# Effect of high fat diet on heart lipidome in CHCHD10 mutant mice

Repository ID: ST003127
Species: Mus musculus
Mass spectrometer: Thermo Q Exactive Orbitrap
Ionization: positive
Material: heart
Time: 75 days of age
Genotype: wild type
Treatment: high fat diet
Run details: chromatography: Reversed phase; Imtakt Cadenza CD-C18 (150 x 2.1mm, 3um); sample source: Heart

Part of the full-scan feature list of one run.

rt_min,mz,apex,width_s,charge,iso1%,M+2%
23.81,706.6491,8.8e5,8,-,-,-
23.83,934.7845,5.0e6,14,1,72,-
23.83,1018.8782,4.6e6,20,1,80,-
23.83,964.8305,3.7e6,12,1,70,-
23.85,908.7691,5.9e6,10,1,56,-
23.85,943.7142,2.8e6,7,1,61,-
23.85,960.7989,2.5e6,8,1,65,-
23.85,979.8504,2.5e6,7,-,-,-
23.85,979.7710,2.0e6,18,-,-,-
23.85,921.8244,1.9e6,5,-,-,-
23.85,920.8211,1.6e6,5,-,-,-
23.85,1003.7695,1.5e6,7,1,59,-
23.85,626.5217,7.4e5,5,-,-,-
23.87,969.7281,1.7e6,20,1,62,-
23.87,878.8148,1.3e6,8,-,-,-
23.87,547.4715,1.0e6,5,-,-,-
23.89,851.7085,3.4e6,7,1,81,-
23.89,888.8010,2.0e6,7,-,-,-
23.89,573.4870,1.3e6,12,-,-,-
23.91,890.8164,3.1e6,8,-,-,-
23.91,904.8308,2.8e6,8,1,79,-
23.93,575.5030,5.1e6,11,1,52,-
23.93,919.7148,3.3e6,12,1,71,-
23.93,768.6646,2.6e6,10,1,62,-
23.93,893.6989,2.4e6,8,1,43,-
23.93,549.4873,1.9e6,6,-,-,-
23.93,959.8712,1.9e6,7,-,-,-
23.95,915.8179,3.8e6,7,-,-,-
23.95,855.7431,3.4e6,11,1,69,-
23.95,980.7727,7.9e5,16,-,-,-
23.99,1059.9109,1.7e6,7,-,-,-
24.01,943.7152,2.1e6,8,-,-,-
24.01,1036.8638,1.3e6,12,-,-,-
24.03,993.8654,5.9e6,11,-,-,-
24.03,782.7222,4.8e6,14,1,58,-
24.07,1026.8450,4.7e6,19,1,84,-
24.07,902.7297,2.4e6,8,-,-,-
24.07,933.7900,2.1e6,6,-,-,-
24.07,1060.9234,1.9e6,11,-,-,-
24.07,946.7329,1.9e6,8,-,-,-
24.07,982.7930,1.2e6,6,-,-,-
24.11,925.8997,2.6e6,5,-,-,-
24.11,971.7431,1.9e6,7,1,70,-
24.11,1092.8939,1.7e6,5,-,-,-
24.11,625.5180,1.7e6,8,-,-,-
24.11,792.5538,1.0e6,7,-,-,-
24.13,962.8156,3.8e6,11,-,-,-
24.13,945.7280,2.5e6,6,-,-,-
24.13,908.7750,2.1e6,7,-,-,-
24.13,651.5337,1.4e6,5,-,-,-
24.13,1061.9282,1.3e6,6,-,-,-
24.17,885.8601,2.4e6,7,-,-,-
24.17,531.4076,2.3e6,11,-,-,-
24.19,523.4723,2.9e6,10,-,-,-
24.19,892.8301,2.4e6,14,-,-,-
24.21,1028.8598,4.4e6,22,-,-,-
24.21,961.8889,3.7e6,6,-,-,-
24.23,549.4874,4.2e6,8,-,-,-
24.23,932.8071,3.4e6,7,-,-,-
24.25,604.5369,3.8e6,10,-,-,-
24.27,901.8778,5.8e6,10,-,-,-
24.27,857.7583,5.3e6,11,1,66,-
24.27,875.8592,4.5e6,8,-,-,-
24.27,853.7256,4.4e6,14,1,44,-
24.29,921.7282,3.3e6,17,-,-,-
24.29,551.5027,2.5e6,12,-,-,-
24.31,1029.8635,3.0e6,16,-,-,-
24.31,627.5340,2.0e6,8,-,-,-
24.33,1020.8940,3.0e6,6,1,59,-
24.33,895.7149,2.3e6,11,-,-,-
24.33,606.6542,1.9e6,8,-,-,-
24.33,921.7735,1.8e6,14,-,-,-
24.33,796.6312,1.3e6,6,-,-,-
24.37,1022.9086,5.3e6,12,1,77,-
24.37,983.8009,3.0e6,8,1,89,-
24.37,930.7595,2.1e6,8,-,-,-
24.37,856.7736,1.9e6,7,-,-,-
24.37,600.5060,1.7e6,10,-,-,-
24.37,1048.9252,1.5e6,6,-,-,-
24.37,786.5995,9.6e5,5,-,-,-
24.39,965.8337,3.1e6,16,-,-,-
24.39,995.8804,2.5e6,8,-,-,-
24.39,973.7578,2.1e6,5,1,71,-
24.39,933.8106,2.1e6,16,-,-,-
24.39,1063.9437,1.8e6,7,-,-,-
24.39,990.8470,1.7e6,8,-,-,-
24.39,947.7433,1.6e6,7,1,87,-
24.39,1007.8760,1.6e6,8,-,-,-
24.39,870.7538,1.5e6,11,1,87,-
24.39,764.5730,1.3e6,8,-,-,-
24.39,868.7394,8.1e5,8,-,-,-
24.41,893.7557,1.5e6,6,1,79,-
24.41,919.7697,1.5e6,5,-,-,-
24.43,944.7677,7.7e5,6,-,-,-
24.45,941.8302,5.4e6,28,-,-,-
24.45,1030.8765,4.0e6,10,1,73,27
24.45,880.7765,2.9e6,5,-,-,-
24.45,1024.9186,1.5e6,8,-,-,-
24.49,919.8496,5.0e6,19,-,-,-
24.49,966.8455,3.9e6,31,-,-,-
24.51,532.4111,7.5e5,10,-,-,-
24.53,923.7444,5.1e6,16,-,-,-
24.53,967.8480,4.1e6,17,-,-,-
24.53,629.5492,3.8e6,11,1,24,-
24.53,851.8726,2.2e6,10,-,-,-
24.55,885.7891,5.8e6,8,1,54,-
24.55,859.7762,2.3e6,8,-,-,-
24.55,871.7157,1.3e6,11,-,-,-
24.57,852.7480,1.1e6,7,-,-,-
24.59,924.7477,3.2e6,16,-,-,-
24.59,908.8611,2.7e6,7,-,-,-
24.61,855.7393,5.7e6,12,1,55,-
24.61,575.5032,2.7e6,16,1,39,-
24.61,949.7612,1.3e6,11,-,-,-
24.61,895.8523,1.2e6,5,-,-,-
24.63,897.7296,3.8e6,16,-,-,-
24.63,820.7377,1.2e6,16,-,-,-
24.63,829.7250,1.2e6,6,-,-,-
24.65,1039.9436,1.7e6,11,-,-,-
24.65,983.8018,9.5e5,8,-,-,-
24.67,1024.9276,2.1e6,13,1,53,-
24.67,915.7746,1.3e6,12,1,76,-
24.67,372.3183,1.1e6,18,-,-,-
24.67,894.7962,9.6e5,6,-,-,-
24.69,959.8022,4.7e6,13,-,-,-
24.69,810.5996,3.0e6,5,-,-,-
24.69,834.5996,2.7e6,5,-,-,-
24.69,768.5538,2.5e6,6,-,-,-
24.69,786.5999,2.4e6,5,-,-,-
24.69,760.5828,1.9e6,4,-,-,-
24.69,796.6305,1.2e6,6,-,-,-
24.69,993.8627,1.1e6,16,-,-,-
24.69,974.8169,1.1e6,11,-,-,-
24.69,813.6563,1.1e6,5,1,60,-
24.69,958.7890,8.1e5,12,-,-,-
24.69,1002.8439,7.7e5,4,-,-,-
24.69,627.5338,7.0e5,12,-,-,-
24.69,831.8024,6.9e5,10,-,-,-
24.69,625.5195,6.5e5,7,-,-,-
24.71,858.7896,4.1e6,10,1,55,-
24.71,1038.9385,2.2e6,10,-,-,-
24.71,921.7850,1.5e6,8,-,-,-
24.71,832.7748,1.3e6,8,-,-,-
24.71,975.7741,1.0e6,8,1,76,-
24.71,867.7770,7.6e5,10,-,-,-
24.71,810.7528,7.3e5,18,-,-,-
24.71,1011.8345,7.0e5,8,-,-,-
24.71,950.7667,6.8e5,10,-,-,-
24.73,985.8187,2.2e6,11,1,60,-
24.73,895.7694,1.9e6,8,-,-,-
24.73,1064.9571,1.0e6,13,-,-,-
24.73,591.5337,6.2e5,8,-,-,-
24.73,1050.9385,6.0e5,10,-,-,-
24.73,617.5494,4.6e5,7,-,-,-
24.75,960.8014,2.8e6,11,-,-,-
24.75,1032.8911,2.5e6,22,1,76,-
24.75,992.8608,1.9e6,13,-,-,-
24.75,947.7937,1.1e6,11,-,-,-
24.75,869.7545,9.7e5,5,-,-,-
24.75,870.7569,9.4e5,8,-,-,-
24.75,889.7608,7.9e5,6,-,-,-
24.77,589.5551,1.1e6,16,1,55,-
24.77,869.7941,8.2e5,14,-,-,-
24.77,997.8936,7.7e5,10,-,-,-
24.77,880.7449,6.5e5,10,-,-,-
24.77,1058.9070,6.4e5,8,1,94,-
24.77,717.6344,6.2e5,8,-,-,-
24.77,1019.8817,5.7e5,7,1,100,-
24.79,968.8600,3.9e6,19,1,63,-
24.79,843.7784,1.2e6,8,-,-,-
24.79,866.7634,1.1e6,5,-,-,-
24.79,833.7780,7.9e5,8,-,-,-
24.79,338.3416,6.3e5,152,-,-,-
24.79,1051.9419,5.6e5,13,-,-,-
24.81,961.8172,3.3e6,11,1,56,-
24.81,673.5903,2.2e6,10,1,63,-
24.81,808.7733,1.6e6,10,1,67,-
24.81,695.5726,1.5e6,6,1,70,-
24.81,587.5396,1.4e6,8,-,-,-
24.81,535.5083,5.9e5,5,-,-,-
24.83,631.5650,3.7e6,10,1,49,13
24.83,563.5392,2.0e6,22,1,49,-
24.83,1026.9376,1.9e6,8,1,88,-
24.83,561.5233,1.1e6,8,-,-,-
24.83,844.7811,1.1e6,6,-,-,-
24.83,865.7631,1.1e6,6,-,-,-
24.83,537.5237,9.0e5,10,-,-,-
24.85,925.7603,4.1e6,13,1,71,34
24.85,1040.9584,2.5e6,10,1,60,-
24.85,941.7929,9.2e5,22,1,59,-
24.85,657.5819,3.0e5,10,-,-,-
24.87,994.8736,2.3e6,17,1,80,-
24.87,951.7744,1.7e6,14,-,-,-
24.89,962.8525,3.7e6,18,1,81,-
24.89,578.5213,2.7e6,12,-,-,-
24.89,952.7790,1.8e6,12,-,-,-
24.89,905.9551,1.4e6,11,-,-,-
24.91,904.7574,3.8e6,12,-,-,-
24.91,921.8661,2.1e6,20,-,-,-
24.93,579.5344,4.9e6,11,1,48,-
24.93,795.6262,1.1e6,22,-,-,-
24.93,792.5524,9.6e5,22,-,-,-
24.93,921.7728,3.8e5,16,-,-,-
24.95,922.8770,2.2e6,10,1,41,-
24.95,716.6313,6.7e5,10,-,-,-
24.95,968.7536,5.4e5,11,-,-,-
24.95,1014.8888,5.1e5,13,-,-,-
24.97,899.7437,1.8e6,12,1,39,-
24.97,768.5546,6.7e5,8,-,-,-
24.97,955.7715,4.8e5,11,-,-,-
24.99,922.8284,5.7e5,8,-,-,-
24.99,1011.8360,5.4e5,8,-,-,-
24.99,985.8184,5.1e5,12,1,75,-
24.99,873.7302,3.5e5,7,-,-,-
25.01,1034.9077,2.6e6,17,1,89,-
25.01,857.7559,2.2e6,13,1,73,32
25.01,695.5727,8.7e5,10,1,49,-
25.03,943.8067,1.7e6,12,1,58,-
25.03,391.2843,8.0e5,144,-,-,-
25.03,848.8052,4.6e5,7,-,-,-
25.03,1004.8598,4.0e5,7,-,-,-
25.03,1092.9880,3.4e5,7,-,-,-
25.05,917.7918,1.9e6,10,1,68,-
25.05,987.8330,1.6e6,12,1,60,-
25.05,1017.9430,1.0e6,19,1,82,33
25.05,1013.8497,8.9e5,8,1,62,-
25.05,1020.8929,7.0e5,12,-,-,-
25.05,865.7620,5.9e5,8,1,61,-
25.05,649.5915,5.3e5,7,-,-,-
25.05,1022.9488,4.9e5,7,-,-,-
25.05,957.7860,4.2e5,14,-,-,-
25.05,386.3775,3.9e5,7,-,-,-
25.05,639.5710,3.4e5,10,-,-,-
25.05,822.7905,2.5e5,7,-,-,-
25.07,970.8777,5.8e6,12,1,65,-
25.07,907.7727,3.0e6,18,1,56,-
25.07,881.7575,2.7e6,14,-,-,-
25.07,693.6362,1.1e6,7,-,-,-
25.07,895.8064,9.9e5,17,1,72,-
25.07,891.7770,7.0e5,12,1,64,-
25.07,1066.9726,6.4e5,8,-,-,-
25.07,880.7465,5.7e5,35,-,-,-
25.07,687.5462,5.6e5,6,-,-,-
25.07,974.8176,4.8e5,16,1,92,-
25.07,808.7381,3.2e5,12,-,-,-
25.07,1002.8490,2.9e5,14,-,-,-
25.07,809.7407,2.7e5,7,-,-,-
25.07,313.2733,2.6e5,13,-,-,-
25.07,1053.9597,2.5e5,6,-,-,-
25.09,371.3153,4.0e6,523,-,-,-
25.09,808.7742,6.3e5,7,1,34,-
25.09,1181.0409,4.6e5,12,1,77,-
25.09,675.6065,4.4e5,4,-,-,-
25.09,839.7456,3.6e5,5,-,-,-
25.09,897.7286,3.5e5,13,-,-,-
25.09,697.5874,3.1e5,5,-,-,-
25.09,625.5185,3.0e5,11,-,-,-
25.09,835.7547,2.9e5,13,-,-,-
25.09,776.5573,2.6e5,11,-,-,-
25.09,871.7696,2.4e5,6,-,-,-
25.09,796.6307,2.4e5,11,-,-,-
25.11,866.8156,3.3e6,10,1,59,18
25.11,855.7398,9.6e5,13,1,51,-
25.11,804.7799,8.0e5,8,1,50,-
25.11,718.6486,7.3e5,7,1,37,-
25.11,903.7428,6.8e5,14,-,-,-
25.11,831.8011,6.7e5,11,-,-,-
25.11,778.7639,5.1e5,7,-,-,-
25.11,814.6668,4.2e5,37,-,-,-
25.11,1155.0237,4.0e5,6,-,-,-
25.11,1090.9134,3.9e5,7,1,81,-
25.11,821.7420,3.1e5,10,-,-,-
25.11,664.9450,3.1e5,6,-,-,-
25.11,844.7376,2.6e5,8,-,-,-
25.11,972.8007,2.4e5,11,-,-,-
25.11,790.5357,2.4e5,12,-,-,-
25.13,589.5550,4.3e6,10,1,44,-
25.13,867.7766,3.6e6,10,1,63,17
25.13,845.7944,1.8e6,8,1,62,22
25.13,856.8107,7.3e5,18,1,74,-
25.13,632.5286,5.7e5,142,-,-,-
25.13,788.6148,5.6e5,19,-,-,-
25.13,835.6039,4.8e5,5,1,57,-
25.13,923.7437,4.7e5,14,-,-,-
25.13,1021.8964,4.6e5,11,-,-,-
25.13,1060.9242,4.5e5,14,-,-,-
25.13,796.7372,4.3e5,13,-,-,-
25.13,552.5062,4.0e5,10,-,-,-
25.13,662.7165,4.0e5,7,-,-,-
25.13,972.9334,3.4e5,7,1,77,-
25.13,482.4048,3.4e5,10,-,-,-
25.13,587.5401,2.6e5,5,-,-,-
25.15,1042.9713,2.2e6,10,1,73,26
25.15,893.7920,1.7e6,11,1,60,-
25.15,1028.9569,1.6e6,11,1,78,-
25.15,1016.8990,9.3e5,10,1,81,-
25.15,871.8100,8.6e5,8,1,55,-
25.15,1022.9043,8.3e5,12,1,94,-
25.15,946.9166,7.6e5,7,1,76,-
25.15,1068.9863,5.5e5,12,1,78,-
25.15,1054.9733,4.3e5,8,1,73,-
25.15,1005.8196,3.6e5,5,-,-,-
25.17,990.8853,5.7e6,10,1,67,-
25.17,841.7610,2.3e6,7,1,48,18
25.17,996.8902,1.7e6,17,1,92,-
25.17,591.5707,1.6e6,10,1,44,-
25.17,663.4539,1.5e6,160,1,46,-
25.17,819.7776,1.2e6,7,1,70,23
25.17,920.9002,6.5e5,6,-,-,-
25.17,995.8383,6.1e5,8,1,69,-
25.17,659.5965,6.0e5,10,1,53,-
25.17,738.0589,3.5e5,140,-,-,-
25.17,615.5705,2.8e5,7,-,-,-
25.19,810.7902,2.9e6,7,1,50,18
25.19,537.5234,2.8e6,8,1,36,10
25.19,953.7912,1.7e6,10,1,67,32
25.19,989.8479,1.6e6,12,-,-,-
25.19,633.5812,1.4e6,8,1,53,-
25.19,979.8067,1.1e6,11,1,70,35
25.19,750.5592,5.1e5,140,-,-,-
25.19,1048.8111,4.9e5,10,1,73,-
25.19,617.5861,4.2e5,10,-,-,-
25.19,815.7450,3.9e5,8,-,-,-
25.19,926.8534,3.6e5,7,1,45,-
25.19,468.3900,2.4e5,139,-,-,-
25.21,1016.9554,4.4e6,8,1,71,24
25.21,1002.9406,2.9e6,11,1,68,26
25.21,969.8220,1.3e6,8,1,60,-
25.21,565.5546,1.2e6,10,1,42,-
25.21,1022.7960,9.2e5,10,1,68,16
25.21,1061.9288,4.1e5,17,-,-,-
25.21,561.5235,3.4e5,7,-,-,-
25.21,944.7672,2.5e5,16,-,-,-
25.23,990.9401,4.1e6,8,1,61,19
25.23,976.9242,2.5e6,11,1,75,25
25.23,927.7763,1.5e6,8,1,64,-
25.23,949.8974,1.4e6,11,1,52,-
25.23,607.5659,1.1e6,8,1,62,-
25.23,579.5346,1.1e6,10,1,35,-
25.23,996.7815,1.1e6,7,1,60,-
25.23,907.9444,5.2e5,6,-,-,-
25.23,618.5123,4.0e5,7,-,-,-
25.23,844.8112,3.8e5,11,-,-,-
25.23,761.5877,3.2e5,11,-,-,-
25.23,1070.9427,3.1e5,6,-,-,-
25.23,1076.9031,2.8e5,6,-,-,-
25.25,891.8155,5.1e5,8,-,-,-
25.25,661.9524,4.6e5,136,-,-,-
25.25,888.7992,3.6e5,13,-,-,-
25.25,438.3791,3.1e5,134,-,-,-
25.25,797.7408,2.4e5,33,-,-,-
25.27,1036.9233,2.8e6,12,1,59,-
25.27,885.7873,2.0e6,8,1,60,19
25.27,964.9223,9.6e5,12,1,51,-
25.27,663.9489,4.8e5,146,-,-,-
25.27,792.7797,3.5e5,12,-,-,-
25.27,510.5604,3.1e5,7,-,-,-
25.30,992.8982,3.6e6,14,1,79,-
25.30,388.3421,6.6e5,177,-,-,-
25.30,997.8529,5.8e5,22,1,71,-
25.30,1062.9371,4.7e5,16,1,91,-
25.30,818.7954,4.2e5,10,-,-,-
25.30,736.0622,3.7e5,144,-,-,-
25.30,570.4578,3.2e5,128,-,-,-
25.30,751.5633,2.7e5,142,-,-,-
25.32,1010.9054,5.0e6,29,1,76,-
25.32,998.9080,1.5e6,12,1,80,-
25.32,1127.0608,1.1e6,7,1,90,42
25.32,919.8074,8.4e5,13,1,51,-
25.32,737.0580,6.6e5,141,-,-,-
25.32,890.8122,5.7e5,8,-,-,-
25.32,1183.0564,4.9e5,14,1,99,-
25.32,897.8201,4.5e5,17,1,59,-
25.32,850.8216,4.2e5,10,1,78,-
25.32,1050.9823,3.5e5,7,1,81,-
25.32,676.9997,3.1e5,122,-,-,-
25.32,415.2115,2.7e5,144,-,-,-
25.32,870.7535,2.6e5,16,-,-,-
25.32,864.7955,2.6e5,6,-,-,-
25.34,971.8382,1.7e6,8,1,58,-
25.34,945.8222,1.4e6,12,1,63,-
25.34,977.8473,7.4e5,11,-,-,-
25.34,1015.8654,5.0e5,11,1,60,-
25.34,949.8549,4.6e5,11,1,89,-
25.34,924.8451,3.7e5,18,-,-,-
25.34,1157.0406,3.7e5,12,1,95,-
25.34,877.8376,2.5e5,7,-,-,-
25.34,854.7298,2.5e5,34,-,-,-
25.36,896.8465,8.7e5,10,1,52,-
25.36,666.6182,4.9e5,8,-,-,-
25.36,633.5319,2.8e5,132,-,-,-
25.36,990.8488,2.8e5,6,-,-,-
25.36,1024.9653,2.7e5,8,1,67,-
25.36,1004.8634,2.4e5,21,-,-,-
25.38,934.7875,3.0e5,18,-,-,-
25.38,853.7240,2.8e5,41,-,-,-
25.40,675.6775,1.8e6,7,1,49,-
25.40,680.6329,8.8e5,7,1,50,-
25.40,895.8518,8.6e5,13,-,-,-
25.40,668.6336,7.7e5,7,1,54,-
